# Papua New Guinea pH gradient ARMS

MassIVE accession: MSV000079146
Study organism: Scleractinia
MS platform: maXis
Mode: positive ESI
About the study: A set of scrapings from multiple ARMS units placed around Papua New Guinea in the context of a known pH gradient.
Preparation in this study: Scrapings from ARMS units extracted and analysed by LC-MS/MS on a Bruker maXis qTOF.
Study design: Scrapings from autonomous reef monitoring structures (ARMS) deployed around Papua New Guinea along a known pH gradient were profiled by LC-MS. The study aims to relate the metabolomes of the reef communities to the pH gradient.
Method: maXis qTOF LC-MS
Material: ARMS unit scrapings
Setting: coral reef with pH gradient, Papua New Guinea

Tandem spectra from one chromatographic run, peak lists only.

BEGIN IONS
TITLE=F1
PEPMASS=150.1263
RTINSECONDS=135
94.074 147
107.090 198
120.082 351
121.092 157
122.021 112
122.100 228
134.058 157
134.096 859
134.940 194
135.105 999
136.103 194
148.110 143
150.127 348
END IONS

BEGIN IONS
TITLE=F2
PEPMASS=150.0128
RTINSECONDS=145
55.053 141
70.004 323
99.005 293
106.067 257
110.011 338
114.989 308
120.076 262
131.073 227
131.967 278
134.099 288
135.101 999
136.938 202
138.091 232
END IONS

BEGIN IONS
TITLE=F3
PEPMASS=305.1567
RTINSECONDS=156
141.070 101
151.006 84
157.941 103
170.853 86
195.911 95
196.008 141
197.935 88
205.160 63
216.920 72
226.899 71
237.132 103
237.914 101
245.891 193
249.933 90
258.053 118
262.980 116
273.893 67
280.927 63
282.865 111
285.956 99
303.156 86
305.154 999
END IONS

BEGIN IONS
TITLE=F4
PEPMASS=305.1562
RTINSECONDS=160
98.975 115
144.011 105
144.923 83
155.957 130
160.932 49
172.948 147
173.037 85
179.988 120
192.903 95
199.855 137
206.928 76
234.922 125
237.862 71
260.932 117
261.939 103
263.901 98
264.898 76
266.949 81
278.943 95
305.154 999
END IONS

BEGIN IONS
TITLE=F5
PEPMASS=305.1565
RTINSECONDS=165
101.951 121
105.942 73
121.018 84
150.076 278
153.025 77
158.926 84
166.986 125
173.011 91
183.029 87
187.845 37
196.948 71
206.882 112
214.870 61
214.920 105
265.903 78
301.088 70
305.157 999
END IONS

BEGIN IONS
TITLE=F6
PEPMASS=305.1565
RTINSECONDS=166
103.942 54
150.077 67
163.029 67
178.925 64
180.887 54
188.913 60
189.055 67
191.069 54
205.054 105
219.056 68
222.748 64
227.049 45
241.888 61
243.112 54
245.916 88
262.926 78
263.119 68
263.908 59
272.913 47
281.949 73
302.917 60
305.157 999
END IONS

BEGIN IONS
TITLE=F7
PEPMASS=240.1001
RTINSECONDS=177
104.047 71
105.053 66
105.074 61
107.008 62
109.064 73
116.054 183
116.933 62
130.068 77
134.062 184
136.039 88
137.059 166
144.042 65
152.059 110
162.053 140
168.077 81
194.092 73
199.063 70
200.948 65
222.092 114
223.097 61
225.075 292
240.100 999
END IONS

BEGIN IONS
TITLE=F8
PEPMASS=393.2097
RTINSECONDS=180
131.084 108
179.962 65
195.065 85
207.048 55
208.963 107
214.923 81
218.909 50
220.109 85
220.869 81
222.890 65
223.093 77
239.073 60
254.942 51
258.917 65
285.940 59
294.098 59
306.865 73
313.197 66
317.030 85
351.917 55
362.176 77
393.208 999
END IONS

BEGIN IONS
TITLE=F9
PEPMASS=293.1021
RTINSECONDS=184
154.062 86
156.910 94
181.073 126
182.054 100
195.091 208
196.095 79
206.065 86
209.072 92
220.085 136
222.101 484
223.105 204
231.093 82
247.095 280
249.084 85
249.110 90
250.095 111
251.066 295
252.075 179
252.113 73
253.073 200
264.078 99
293.101 999
END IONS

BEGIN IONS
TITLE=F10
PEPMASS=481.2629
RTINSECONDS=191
205.913 46
239.079 39
245.027 41
254.914 27
257.162 27
266.920 36
295.113 43
298.779 46
334.789 48
334.865 45
337.098 42
337.975 49
344.837 49
346.791 48
392.140 51
394.951 28
396.887 58
414.022 44
437.156 29
448.843 47
472.743 40
481.262 999
END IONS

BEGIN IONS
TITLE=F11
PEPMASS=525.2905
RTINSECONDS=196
160.979 147
163.054 84
173.071 169
193.996 117
204.075 147
209.112 139
253.026 120
280.097 139
288.936 120
296.944 87
320.879 147
321.022 87
327.030 117
328.233 155
331.146 87
359.393 166
369.143 98
370.839 136
372.862 188
384.964 144
405.024 98
525.294 999
END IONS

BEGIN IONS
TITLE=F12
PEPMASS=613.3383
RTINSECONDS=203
219.095 105
341.379 54
389.857 83
436.773 124
436.840 78
448.303 43
448.982 107
460.009 99
474.849 118
477.502 81
479.108 43
500.202 156
500.995 124
508.883 134
518.092 78
546.992 115
567.797 107
613.341 999
END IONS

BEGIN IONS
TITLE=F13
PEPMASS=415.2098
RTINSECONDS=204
158.898 84
163.123 136
178.002 92
181.139 90
195.118 116
197.044 106
205.009 122
207.969 108
217.046 108
219.099 999
220.102 86
237.106 84
238.117 70
256.939 128
265.958 94
268.131 102
279.126 114
294.959 84
314.223 134
314.848 96
338.916 92
368.177 100
END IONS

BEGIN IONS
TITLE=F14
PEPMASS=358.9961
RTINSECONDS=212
115.038 41
131.086 35
135.058 34
192.975 48
205.052 33
207.082 67
233.057 39
233.080 73
235.073 79
249.072 38
250.049 61
251.067 587
252.069 122
277.071 648
278.078 999
278.219 44
279.080 201
279.125 55
280.082 40
338.224 35
341.965 33
358.996 101
END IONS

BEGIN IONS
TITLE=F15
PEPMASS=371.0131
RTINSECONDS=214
180.067 136
192.066 130
204.929 147
219.084 236
221.094 273
240.923 147
242.901 143
246.091 143
249.088 151
251.070 825
252.069 207
264.081 139
265.091 128
275.086 128
291.087 964
292.094 470
300.014 327
303.982 151
324.990 143
327.863 128
329.984 128
371.013 999
END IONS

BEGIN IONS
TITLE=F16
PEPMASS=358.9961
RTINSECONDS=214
107.084 90
184.946 74
199.026 86
205.905 72
207.076 88
251.068 453
252.065 76
252.204 96
253.083 97
263.116 71
276.128 71
277.069 999
277.695 71
278.076 805
279.079 387
279.233 93
286.001 84
321.951 79
332.934 74
333.250 74
339.961 82
358.993 140
END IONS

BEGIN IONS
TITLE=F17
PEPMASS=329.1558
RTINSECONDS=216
86.038 104
117.070 162
119.047 102
124.045 148
139.070 146
163.072 123
177.093 130
186.897 139
196.935 130
211.051 139
223.096 143
225.080 118
225.923 99
236.024 116
242.924 109
263.094 139
264.927 99
270.957 118
278.877 127
316.683 139
327.218 113
329.153 999
END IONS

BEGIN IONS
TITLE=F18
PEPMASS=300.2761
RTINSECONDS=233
95.053 193
123.115 139
124.118 163
140.141 999
142.078 139
160.929 139
164.956 201
171.123 237
174.141 182
181.098 147
184.951 166
209.147 286
212.952 163
215.101 150
227.091 147
239.018 142
243.916 169
254.948 174
255.149 180
261.179 150
263.731 171
288.098 171
END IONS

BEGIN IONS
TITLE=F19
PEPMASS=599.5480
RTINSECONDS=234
140.138 153
230.084 132
276.935 132
341.033 108
369.201 87
404.908 163
405.830 132
414.804 105
433.937 100
460.416 100
469.042 105
477.885 97
488.185 90
488.432 119
489.149 142
489.431 119
492.663 127
501.088 140
507.214 95
554.258 116
597.268 116
599.545 999
END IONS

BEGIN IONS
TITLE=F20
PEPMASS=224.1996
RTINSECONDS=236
82.090 104
95.076 72
101.951 333
106.004 76
118.938 64
119.962 97
135.115 70
138.948 74
143.050 85
150.093 74
154.143 88
161.134 73
161.999 76
168.913 76
182.908 131
201.042 78
201.183 68
208.209 86
210.181 203
215.197 100
222.183 68
224.198 999
END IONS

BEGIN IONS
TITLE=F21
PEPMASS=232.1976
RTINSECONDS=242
101.949 203
105.020 183
118.990 135
164.950 119
180.145 161
188.025 122
192.908 115
194.190 126
195.168 126
196.164 133
196.184 133
200.190 139
201.944 133
204.963 201
206.997 155
208.200 356
209.193 999
210.181 137
214.007 119
219.106 115
223.184 300
226.177 137
END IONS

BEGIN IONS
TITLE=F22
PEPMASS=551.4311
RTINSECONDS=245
152.013 69
191.047 53
221.070 68
264.189 57
305.128 60
309.177 77
314.791 72
314.869 62
317.108 54
322.890 62
330.013 59
330.870 63
353.026 58
353.393 60
386.461 87
445.215 53
456.936 66
467.414 62
509.421 241
509.538 55
510.419 80
551.428 999
END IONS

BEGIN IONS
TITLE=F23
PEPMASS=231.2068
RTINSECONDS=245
92.060 191
99.964 116
105.069 128
123.078 126
123.956 118
130.995 113
132.082 123
133.065 128
143.994 118
145.926 111
149.099 118
163.996 174
183.953 121
188.935 138
191.058 123
208.204 108
217.028 116
217.195 108
222.199 138
223.196 164
224.199 143
231.205 999
END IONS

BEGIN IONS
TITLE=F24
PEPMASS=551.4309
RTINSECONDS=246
137.054 211
170.022 133
222.944 192
253.106 215
270.139 143
297.126 163
300.101 130
311.116 172
339.001 146
341.879 140
347.281 153
361.388 150
366.872 153
378.940 137
383.166 153
408.207 133
412.465 192
509.419 394
510.415 137
517.218 146
520.846 163
551.428 999
END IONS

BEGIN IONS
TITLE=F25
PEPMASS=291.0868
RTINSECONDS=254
109.104 24
112.990 25
118.941 25
130.993 31
139.009 25
159.107 24
163.067 24
173.897 27
191.062 69
201.062 29
217.061 51
218.067 75
219.072 29
231.056 47
236.085 47
242.904 25
246.065 999
247.068 291
248.070 53
274.060 525
274.899 28
275.061 101
END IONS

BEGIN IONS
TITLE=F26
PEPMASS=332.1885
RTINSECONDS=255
93.071 325
102.086 328
108.080 391
110.093 204
111.092 200
127.056 270
127.069 204
140.145 226
141.074 204
142.065 299
150.125 557
155.091 309
157.105 220
167.086 999
169.105 433
170.950 204
184.115 722
187.112 293
198.152 659
202.125 519
221.882 213
248.126 656
END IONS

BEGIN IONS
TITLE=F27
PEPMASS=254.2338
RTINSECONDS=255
92.075 70
96.045 79
96.082 60
98.097 150
106.093 70
112.107 67
117.996 91
127.098 999
127.125 81
128.140 122
140.142 72
142.160 146
154.115 64
169.068 63
170.159 63
180.029 60
183.148 223
197.163 145
199.054 65
205.018 71
212.972 62
248.972 64
END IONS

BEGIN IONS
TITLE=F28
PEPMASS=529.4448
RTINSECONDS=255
206.928 123
209.075 104
221.120 121
223.099 150
268.049 99
281.098 152
298.913 111
327.228 97
329.197 135
355.158 140
366.149 114
372.137 102
378.154 128
390.954 102
393.438 121
394.868 114
419.034 102
432.218 133
487.432 259
488.443 172
519.929 106
529.446 999
END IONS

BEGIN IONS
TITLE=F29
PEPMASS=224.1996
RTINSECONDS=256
97.070 81
101.951 203
118.106 67
119.114 81
119.958 70
121.108 73
135.118 73
138.126 92
144.133 68
148.085 76
150.129 70
154.138 95
157.037 88
168.012 81
195.045 80
197.046 75
204.034 78
208.203 90
210.187 333
215.197 130
222.175 99
224.199 999
END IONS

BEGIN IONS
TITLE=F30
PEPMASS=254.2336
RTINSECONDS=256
98.095 179
99.106 163
100.073 201
101.949 195
115.998 175
118.003 211
119.019 220
127.096 999
128.100 201
142.164 191
144.908 195
152.947 188
165.990 163
179.900 214
182.183 214
183.148 693
184.089 169
193.913 175
197.164 185
212.940 179
225.101 169
252.153 188
END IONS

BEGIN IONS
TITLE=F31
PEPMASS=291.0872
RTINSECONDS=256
100.111 90
135.081 82
147.116 110
160.919 92
163.075 102
169.014 112
185.049 103
191.053 100
195.944 103
203.047 84
203.073 102
217.067 84
218.069 254
236.085 95
246.065 999
247.069 299
248.064 110
248.099 75
256.033 120
264.060 82
274.059 451
275.068 93
END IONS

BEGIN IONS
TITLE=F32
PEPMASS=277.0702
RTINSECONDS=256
99.990 117
146.966 111
162.917 140
177.101 113
179.057 472
180.836 113
181.055 109
191.146 120
192.094 122
195.063 164
201.050 117
205.038 115
206.070 115
207.052 749
208.064 113
214.859 113
223.049 230
232.055 323
250.061 999
251.064 614
259.112 126
277.073 288
END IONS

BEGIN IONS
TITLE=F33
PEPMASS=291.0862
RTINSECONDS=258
105.069 184
107.974 133
109.066 139
117.997 151
121.101 139
156.051 145
161.910 169
167.110 151
180.946 184
182.010 133
190.130 181
192.886 166
199.937 226
222.867 175
227.052 151
230.000 133
231.061 181
240.843 172
246.067 999
247.068 257
265.080 184
274.062 353
END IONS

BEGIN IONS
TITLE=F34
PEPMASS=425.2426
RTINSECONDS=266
105.069 80
123.043 82
169.068 68
190.072 72
191.078 182
203.082 244
217.095 74
241.095 123
244.106 71
279.113 71
281.125 172
283.097 74
283.142 999
284.144 185
285.152 80
311.172 315
311.211 68
322.891 72
323.169 122
336.065 75
341.186 368
425.247 251
END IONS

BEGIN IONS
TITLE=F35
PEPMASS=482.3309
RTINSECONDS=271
179.098 109
205.192 90
208.167 111
215.957 94
219.142 107
230.151 111
275.980 114
277.161 126
282.860 114
282.923 88
292.170 94
310.036 131
328.941 88
339.848 103
345.870 99
366.858 88
371.220 109
380.798 96
387.907 105
437.073 101
441.227 105
482.324 999
END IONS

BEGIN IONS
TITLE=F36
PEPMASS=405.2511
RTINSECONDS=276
123.083 32
135.114 42
142.984 39
180.026 30
183.099 35
185.916 30
204.927 33
212.134 33
214.119 999
215.120 145
216.127 28
217.076 35
230.118 31
232.127 145
240.976 38
241.038 39
255.149 31
259.161 32
274.913 35
289.089 34
313.089 29
367.170 34
END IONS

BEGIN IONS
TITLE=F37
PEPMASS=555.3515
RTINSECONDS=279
128.100 84
141.117 119
147.075 111
174.099 92
194.085 113
203.144 88
254.215 115
263.081 124
267.147 104
310.242 92
334.094 92
345.222 122
363.055 104
379.161 97
409.153 111
425.143 108
434.891 99
452.959 88
482.123 115
515.450 90
553.411 88
555.352 999
END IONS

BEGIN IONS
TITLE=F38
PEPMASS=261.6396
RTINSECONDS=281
88.953 986
107.088 723
118.003 842
123.043 894
127.012 999
128.105 723
141.072 658
145.112 934
149.136 947
161.078 736
198.190 644
213.135 921
213.973 802
217.108 921
221.043 644
222.142 644
227.181 749
229.062 776
231.148 842
253.134 789
256.961 684
259.071 631
END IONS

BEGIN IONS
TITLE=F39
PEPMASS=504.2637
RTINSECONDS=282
123.080 98
203.107 81
264.144 81
264.176 78
267.121 71
281.929 125
305.090 78
315.198 79
318.879 105
327.135 109
348.134 81
367.231 100
390.018 89
390.081 90
403.244 75
407.235 84
410.143 101
442.293 86
447.166 105
489.312 98
502.467 133
504.265 999
END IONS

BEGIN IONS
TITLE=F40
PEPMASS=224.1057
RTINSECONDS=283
115.055 137
117.071 141
120.052 151
120.994 141
123.083 141
139.058 132
152.056 280
165.069 158
167.074 528
168.076 328
169.081 132
169.104 181
170.058 226
179.071 250
180.080 320
181.094 238
182.091 146
192.078 295
193.088 544
194.094 999
195.097 280
209.124 144
END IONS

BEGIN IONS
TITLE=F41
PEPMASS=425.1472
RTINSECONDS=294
107.088 27
115.055 65
121.103 26
170.059 141
171.064 40
180.954 32
203.087 25
208.007 47
224.067 999
225.069 237
226.016 34
226.072 42
240.032 49
242.079 151
243.085 26
244.022 51
248.021 26
259.048 52
262.033 34
276.053 34
276.969 29
423.217 25
END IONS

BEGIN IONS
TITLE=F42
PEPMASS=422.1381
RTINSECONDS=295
170.059 531
171.059 77
186.065 58
193.063 47
221.054 140
221.150 56
224.067 999
237.123 49
240.031 94
242.079 72
244.025 50
249.918 46
258.047 209
276.052 117
286.037 88
307.169 62
322.047 49
328.119 48
340.123 62
361.203 55
378.917 51
381.000 55
END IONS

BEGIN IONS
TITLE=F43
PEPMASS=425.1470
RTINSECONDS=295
170.058 109
170.089 59
171.060 102
176.976 50
204.195 71
221.150 54
224.066 999
225.066 229
227.022 59
227.058 60
227.163 53
227.772 56
228.115 56
242.075 148
244.019 54
248.184 49
253.071 62
258.040 51
278.076 57
286.041 59
297.099 54
391.293 53
END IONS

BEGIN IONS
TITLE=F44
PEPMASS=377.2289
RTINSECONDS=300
109.066 184
110.095 178
113.059 999
114.067 304
115.062 197
136.117 194
137.101 188
148.081 145
150.093 145
157.105 181
178.933 151
198.014 243
215.916 151
225.026 163
227.073 163
242.945 145
265.119 172
269.064 191
279.153 141
309.122 289
366.877 163
377.226 188
END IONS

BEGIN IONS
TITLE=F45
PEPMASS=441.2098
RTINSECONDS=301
105.072 19
113.057 24
136.055 23
136.078 20
153.038 20
195.032 23
198.112 19
217.047 19
235.069 24
237.108 21
240.914 20
242.902 21
256.218 23
262.920 21
282.110 20
305.152 25
329.165 21
355.171 108
358.177 24
394.208 20
407.091 23
441.211 999
END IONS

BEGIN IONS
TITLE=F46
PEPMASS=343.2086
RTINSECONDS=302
91.055 147
95.082 170
132.996 132
145.024 147
157.015 188
162.090 139
170.066 147
183.176 134
184.176 165
203.028 165
204.932 126
204.958 152
218.048 150
218.112 155
219.030 157
224.949 137
236.040 137
240.228 867
241.239 395
255.133 173
324.258 129
343.209 999
END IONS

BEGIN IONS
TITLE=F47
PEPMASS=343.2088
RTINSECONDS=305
111.983 159
131.089 139
135.079 154
143.084 134
183.176 119
189.896 126
197.027 167
203.067 114
209.101 101
210.133 106
212.088 121
215.101 147
231.134 116
233.050 124
236.903 116
240.229 299
243.063 106
249.214 172
253.109 139
257.073 126
322.133 111
343.206 999
END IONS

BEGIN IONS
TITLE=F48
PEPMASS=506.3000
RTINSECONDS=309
109.098 57
125.024 49
131.091 51
133.085 138
148.111 999
149.112 105
151.119 55
155.103 60
215.180 60
218.124 49
220.036 52
223.048 68
259.940 53
286.099 70
287.936 52
319.267 50
330.155 55
345.167 68
363.014 56
372.832 52
424.213 60
503.301 51
END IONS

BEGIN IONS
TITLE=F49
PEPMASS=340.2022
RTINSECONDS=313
105.073 76
106.073 67
113.015 71
119.082 66
127.104 71
130.085 999
131.087 104
133.060 68
140.043 82
150.068 91
185.029 79
188.918 112
192.036 75
202.093 66
229.994 62
230.024 75
241.016 63
257.107 64
258.104 83
289.989 60
293.197 62
338.136 72
END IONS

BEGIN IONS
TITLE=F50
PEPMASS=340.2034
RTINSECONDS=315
109.104 108
114.919 70
127.008 65
128.075 135
130.085 999
131.090 145
133.101 78
140.050 86
141.058 78
146.056 94
150.124 83
188.914 83
195.068 73
244.893 70
254.123 70
282.076 70
289.122 86
299.185 70
309.150 89
311.973 78
320.288 75
324.910 83
END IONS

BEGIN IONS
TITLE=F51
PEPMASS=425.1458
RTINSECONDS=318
95.086 77
109.102 88
119.088 85
147.118 92
170.058 102
173.077 76
177.089 98
185.068 81
189.094 129
203.107 150
210.075 84
217.123 91
220.934 98
224.067 999
224.752 121
225.070 78
231.133 77
235.096 89
257.152 128
303.961 78
311.232 81
365.030 81
END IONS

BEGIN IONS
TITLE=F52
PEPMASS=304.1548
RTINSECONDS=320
97.062 722
101.951 541
105.953 770
107.978 566
113.068 602
130.084 698
133.102 554
149.126 602
159.079 638
165.063 759
171.060 626
176.083 650
182.110 831
184.046 927
185.073 626
189.087 903
193.035 867
220.059 662
221.094 999
224.109 650
239.129 638
265.115 782
END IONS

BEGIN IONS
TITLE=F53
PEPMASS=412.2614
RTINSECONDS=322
135.044 264
159.114 282
161.058 250
163.038 348
166.052 257
183.040 416
191.070 398
197.054 290
201.052 966
211.072 771
216.076 253
225.090 594
225.125 250
227.070 261
229.085 485
232.088 279
242.095 322
243.105 329
261.106 311
274.116 351
285.146 999
320.090 250
END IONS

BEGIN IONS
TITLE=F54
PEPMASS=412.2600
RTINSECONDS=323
97.102 194
129.091 200
159.113 282
163.113 170
183.042 344
189.129 176
197.054 247
198.124 167
201.050 567
211.074 585
212.078 206
215.071 256
216.076 270
217.085 264
225.089 367
229.085 999
241.083 452
242.099 344
246.105 167
274.120 347
285.143 605
299.085 176
END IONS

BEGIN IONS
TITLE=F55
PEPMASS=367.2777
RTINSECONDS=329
116.107 49
125.080 48
137.134 53
142.124 47
153.967 49
155.103 47
156.169 54
160.084 61
190.168 49
197.199 803
198.201 243
213.060 49
227.904 45
252.122 52
252.909 54
269.090 60
280.861 52
281.258 999
282.261 180
283.222 117
283.265 101
307.116 54
END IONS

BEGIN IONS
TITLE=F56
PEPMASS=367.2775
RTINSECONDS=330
97.098 21
110.098 25
149.133 22
166.158 32
189.058 23
195.183 31
197.200 999
198.204 103
234.166 23
281.258 937
282.260 201
283.219 42
283.262 22
284.224 25
367.281 25
END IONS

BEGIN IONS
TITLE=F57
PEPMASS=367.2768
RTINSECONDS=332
98.973 73
116.106 88
120.882 76
124.109 74
135.107 95
149.134 82
163.108 68
173.093 71
197.199 962
198.201 197
235.071 68
243.044 78
249.063 85
253.180 73
259.072 74
269.083 72
281.258 999
282.263 232
282.294 77
294.139 83
296.197 87
324.322 72
END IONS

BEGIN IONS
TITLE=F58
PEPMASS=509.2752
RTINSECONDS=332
140.817 76
171.103 70
181.112 55
203.045 60
221.938 64
245.065 66
252.068 55
266.059 68
290.037 75
300.153 59
308.136 60
311.183 53
316.206 58
347.207 55
379.168 63
390.121 56
395.667 60
397.201 55
404.837 80
446.300 68
507.367 54
509.276 999
END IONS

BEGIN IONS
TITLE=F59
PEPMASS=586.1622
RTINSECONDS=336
92.054 188
108.040 171
114.128 180
121.063 999
129.046 157
131.025 148
168.066 194
186.091 245
187.087 157
193.013 148
204.100 682
268.111 171
305.100 174
323.048 365
327.120 171
329.114 185
330.904 154
383.654 228
390.093 154
430.133 148
471.090 220
583.203 163
END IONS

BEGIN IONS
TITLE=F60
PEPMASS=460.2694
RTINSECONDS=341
91.052 120
119.084 999
129.066 137
135.080 272
147.067 178
175.148 132
177.042 116
193.124 123
248.102 116
259.089 140
261.028 108
277.187 113
289.068 149
318.882 106
319.089 140
325.186 118
333.246 111
346.894 104
347.117 125
385.097 125
408.291 132
458.251 113
END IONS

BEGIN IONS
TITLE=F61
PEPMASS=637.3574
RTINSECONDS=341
100.119 139
229.930 139
273.212 112
300.156 121
302.187 145
303.163 128
331.126 207
339.117 141
365.106 999
366.110 205
369.273 108
374.004 125
381.201 121
389.208 112
403.100 112
437.194 684
438.190 152
439.208 136
578.712 121
579.339 136
619.270 114
637.351 453
END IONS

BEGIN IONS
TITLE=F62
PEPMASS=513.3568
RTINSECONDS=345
134.104 138
172.117 172
194.063 111
197.085 151
226.947 127
240.167 154
253.074 114
303.068 175
305.180 172
307.860 143
313.170 119
339.169 114
341.122 140
347.173 159
363.241 148
420.886 114
475.265 140
479.248 127
495.238 114
511.288 207
511.333 135
513.358 999
END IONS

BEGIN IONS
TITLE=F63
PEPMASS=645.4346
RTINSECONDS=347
107.970 63
128.946 60
163.077 61
190.168 54
203.050 55
209.113 65
275.117 49
289.112 66
292.200 70
325.029 60
337.990 60
353.884 49
364.156 53
414.302 54
439.051 64
511.279 108
515.369 56
525.201 72
525.452 64
540.212 53
643.210 64
645.434 999
END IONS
